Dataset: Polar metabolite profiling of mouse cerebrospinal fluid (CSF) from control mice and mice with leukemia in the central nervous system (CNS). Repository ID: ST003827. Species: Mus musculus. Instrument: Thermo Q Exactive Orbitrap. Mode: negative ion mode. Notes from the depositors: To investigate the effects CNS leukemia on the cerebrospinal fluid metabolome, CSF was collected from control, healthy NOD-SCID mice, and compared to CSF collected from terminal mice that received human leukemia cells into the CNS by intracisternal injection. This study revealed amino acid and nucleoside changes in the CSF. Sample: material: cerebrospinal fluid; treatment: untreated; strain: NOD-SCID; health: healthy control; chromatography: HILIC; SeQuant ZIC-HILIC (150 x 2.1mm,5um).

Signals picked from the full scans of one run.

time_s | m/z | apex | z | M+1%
109 | 379.027 | 2.5e6 | - | -
109 | 259.985 | 1.8e6 | - | -
109 | 506.979 | 1.8e6 | - | -
109 | 382.998 | 1.8e6 | - | -
109 | 305.975 | 1.2e6 | - | -
109 | 210.041 | 1.2e6 | - | -
109 | 847.088 | 1.1e6 | - | -
109 | 226.009 | 1.0e6 | - | -
109 | 379.205 | 9.6e5 | - | -
109 | 313.164 | 9.3e5 | - | -
109 | 289.023 | 8.8e5 | - | -
109 | 379.047 | 8.1e5 | - | -
109 | 283.137 | 7.8e5 | - | -
109 | 94.335 | 7.5e5 | - | -
109 | 226.033 | 7.1e5 | - | -
109 | 394.007 | 5.9e5 | - | -
109 | 583.362 | 5.1e5 | - | -
109 | 303.016 | 4.7e5 | - | -
109 | 346.033 | 4.7e5 | - | -
110 | 290.990 | 1.2e6 | - | -
110 | 416.948 | 1.1e6 | - | -
110 | 423.227 | 8.9e5 | - | -
110 | 422.759 | 8.4e5 | - | -
110 | 341.061 | 7.5e5 | - | -
110 | 647.107 | 7.4e5 | - | -
110 | 230.994 | 6.5e5 | - | -
110 | 693.139 | 4.8e5 | - | -
110 | 306.027 | 4.7e5 | - | -
110 | 353.200 | 4.5e5 | - | -
110 | 276.988 | 5.3e6 | 1 | 12
110 | 275.980 | 4.5e6 | - | -
110 | 94.113 | 3.9e6 | - | -
110 | 391.025 | 3.6e6 | 1 | 21
110 | 878.977 | 2.9e6 | 1 | 41
110 | 260.993 | 2.8e6 | - | -
110 | 294.179 | 2.4e6 | - | -
110 | 94.226 | 2.4e6 | - | -
110 | 426.987 | 2.3e6 | - | -
110 | 224.002 | 2.3e6 | - | -
110 | 280.952 | 1.9e6 | - | -
110 | 105.751 | 1.9e6 | - | -
110 | 185.969 | 1.9e6 | - | -
110 | 815.031 | 1.9e6 | - | -
110 | 154.996 | 1.8e6 | - | -
110 | 168.966 | 1.8e6 | - | -
110 | 337.013 | 1.5e6 | - | -
110 | 94.753 | 1.4e6 | - | -
110 | 633.091 | 1.3e6 | 1 | 30
110 | 366.982 | 1.3e6 | - | -
110 | 94.224 | 1.2e6 | - | -
110 | 363.978 | 1.2e6 | - | -
110 | 423.234 | 1.2e6 | - | -
110 | 388.061 | 1.2e6 | - | -
110 | 223.101 | 1.1e6 | - | -
110 | 409.985 | 1.0e6 | - | -
110 | 334.001 | 8.6e5 | - | -
110 | 237.117 | 6.7e5 | - | -
110 | 277.975 | 6.1e5 | - | -
110 | 235.031 | 5.6e5 | - | -
110 | 91.700 | 5.3e5 | - | -
111 | 365.989 | 1.8e6 | - | -
111 | 305.019 | 1.6e6 | - | -
111 | 257.990 | 1.4e6 | - | -
111 | 346.043 | 5.7e5 | - | -
112 | 309.171 | 3.5e6 | 1 | 16
112 | 180.013 | 3.3e6 | - | -
112 | 422.958 | 2.4e6 | - | -
112 | 123.999 | 2.3e6 | - | -
112 | 212.002 | 2.3e6 | - | -
112 | 832.988 | 1.9e6 | - | -
112 | 868.987 | 1.9e6 | 1 | 53
112 | 422.767 | 1.6e6 | - | -
112 | 798.252 | 1.5e6 | 1 | 51
112 | 179.017 | 1.2e6 | - | -
112 | 151.981 | 1.2e6 | - | -
112 | 209.085 | 1.2e6 | - | -
112 | 295.138 | 1.1e6 | - | -
112 | 96.970 | 8.7e5 | - | -
112 | 269.131 | 8.1e5 | - | -
112 | 107.991 | 7.2e5 | - | -
112 | 239.060 | 7.1e5 | - | -
112 | 309.985 | 7.1e5 | - | -
112 | 297.145 | 6.9e5 | - | -
112 | 267.025 | 6.5e5 | - | -
112 | 249.150 | 6.3e5 | - | -
112 | 225.010 | 6.2e5 | - | -
112 | 438.991 | 5.3e5 | - | -
112 | 413.197 | 4.7e5 | - | -
113 | 698.010 | 1.3e6 | 1 | 32
114 | 199.170 | 1.6e6 | - | -
114 | 410.979 | 1.5e6 | - | -
114 | 122.991 | 1.5e6 | - | -
114 | 168.989 | 1.1e6 | - | -
114 | 378.807 | 1.0e6 | - | -
114 | 394.026 | 8.7e5 | - | -
114 | 619.076 | 8.3e5 | - | -
114 | 108.004 | 8.1e5 | - | -
114 | 223.134 | 7.9e5 | - | -
114 | 335.223 | 7.9e5 | - | -
114 | 269.212 | 7.4e5 | - | -
114 | 282.208 | 7.4e5 | - | -
114 | 273.478 | 7.2e5 | - | -
114 | 375.997 | 6.1e5 | - | -
114 | 485.992 | 6.0e5 | - | -
114 | 337.947 | 5.6e5 | - | -
114 | 241.181 | 4.4e5 | - | -
115 | 332.975 | 1.3e6 | - | -
115 | 269.140 | 1.0e6 | - | -
115 | 195.070 | 9.5e5 | - | -
115 | 279.124 | 6.9e5 | - | -
115 | 486.940 | 6.2e5 | - | -
115 | 197.981 | 4.4e5 | - | -
116 | 503.973 | 2.2e6 | - | -
116 | 583.931 | 1.5e6 | 1 | 17
116 | 505.971 | 1.2e6 | - | -
116 | 457.977 | 5.4e5 | - | -
116 | 239.096 | 5.3e5 | - | -
117 | 393.023 | 4.4e6 | - | -
117 | 349.978 | 2.0e6 | - | -
117 | 551.956 | 1.8e6 | - | -
117 | 185.155 | 9.4e5 | - | -
117 | 211.134 | 7.6e5 | - | -
117 | 257.982 | 7.1e5 | - | -
117 | 575.995 | 6.9e5 | - | -
117 | 167.005 | 4.8e5 | - | -
118 | 272.096 | 1.5e6 | 1 | 20
118 | 456.974 | 3.2e6 | - | -
118 | 350.985 | 2.8e6 | 1 | 12
118 | 458.970 | 1.5e6 | 1 | 34
118 | 181.054 | 1.2e6 | - | -
118 | 251.483 | 1.0e6 | - | -
118 | 172.143 | 6.8e5 | - | -
118 | 585.928 | 5.9e5 | - | -
118 | 334.972 | 5.5e5 | - | -
118 | 209.155 | 5.0e5 | - | -
118 | 504.977 | 5.0e5 | - | -
118 | 579.936 | 4.9e5 | - | -
118 | 349.203 | 4.9e5 | - | -
118 | 323.000 | 4.5e5 | - | -
119 | 639.901 | 2.0e6 | 1 | 32
119 | 376.974 | 1.8e6 | - | -
119 | 296.036 | 1.5e6 | - | -
119 | 605.059 | 6.5e5 | 1 | 35
120 | 302.061 | 3.0e6 | 1 | 17
120 | 165.041 | 2.8e6 | - | -
120 | 356.959 | 1.8e6 | - | -
120 | 454.986 | 1.7e6 | - | -
120 | 230.997 | 1.5e6 | - | -
120 | 332.984 | 1.3e6 | - | -
120 | 138.002 | 1.2e6 | - | -
120 | 209.095 | 1.1e6 | - | -
120 | 770.059 | 9.8e5 | - | -
120 | 253.145 | 9.2e5 | - | -
120 | 123.015 | 6.1e5 | - | -
120 | 576.953 | 5.7e5 | - | -
120 | 226.009 | 5.1e5 | - | -
120 | 515.992 | 4.9e5 | 1 | 34
121 | 778.970 | 8.6e5 | - | -
121 | 226.007 | 7.7e5 | - | -
121 | 244.029 | 5.6e5 | - | -
121 | 780.968 | 5.4e5 | - | -
121 | 163.113 | 5.3e5 | - | -
121 | 306.995 | 5.2e5 | - | -
123 | 354.962 | 3.8e6 | 1 | 16
123 | 443.171 | 6.3e5 | - | -
123 | 575.950 | 2.0e6 | - | -
123 | 591.945 | 1.8e6 | 1 | 27
123 | 167.038 | 1.4e6 | - | -
123 | 212.012 | 1.1e6 | - | -
123 | 279.045 | 9.9e5 | - | -
123 | 250.064 | 8.0e5 | - | -
123 | 148.062 | 6.9e5 | - | -
123 | 591.043 | 6.6e5 | - | -
123 | 214.009 | 5.5e5 | - | -
125 | 80.965 | 1.6e6 | - | -
125 | 344.027 | 6.3e5 | - | -
125 | 463.064 | 5.1e5 | - | -
125 | 472.979 | 5.0e5 | 1 | 32
126 | 682.016 | 3.3e6 | 1 | 32
126 | 185.987 | 3.8e6 | - | -
126 | 208.044 | 3.2e6 | 1 | 12
126 | 242.176 | 3.0e6 | 1 | 15
126 | 185.028 | 2.4e6 | - | -
126 | 517.023 | 1.6e6 | 1 | 24
126 | 137.978 | 9.2e5 | - | -
126 | 389.128 | 8.9e5 | 1 | 16
126 | 154.981 | 6.7e5 | - | -
126 | 233.076 | 6.1e5 | - | -
126 | 255.045 | 6.1e5 | - | -
126 | 283.192 | 5.3e5 | - | -
126 | 139.994 | 5.1e5 | - | -
126 | 82.996 | 4.9e5 | - | -
126 | 272.062 | 4.6e5 | - | -
128 | 197.996 | 2.3e6 | - | -
128 | 275.136 | 1.3e6 | - | -
128 | 180.030 | 8.3e5 | - | -
128 | 199.994 | 8.2e5 | - | -
128 | 393.982 | 7.0e5 | 1 | 22
128 | 289.932 | 4.8e5 | - | -
128 | 211.025 | 4.7e5 | - | -
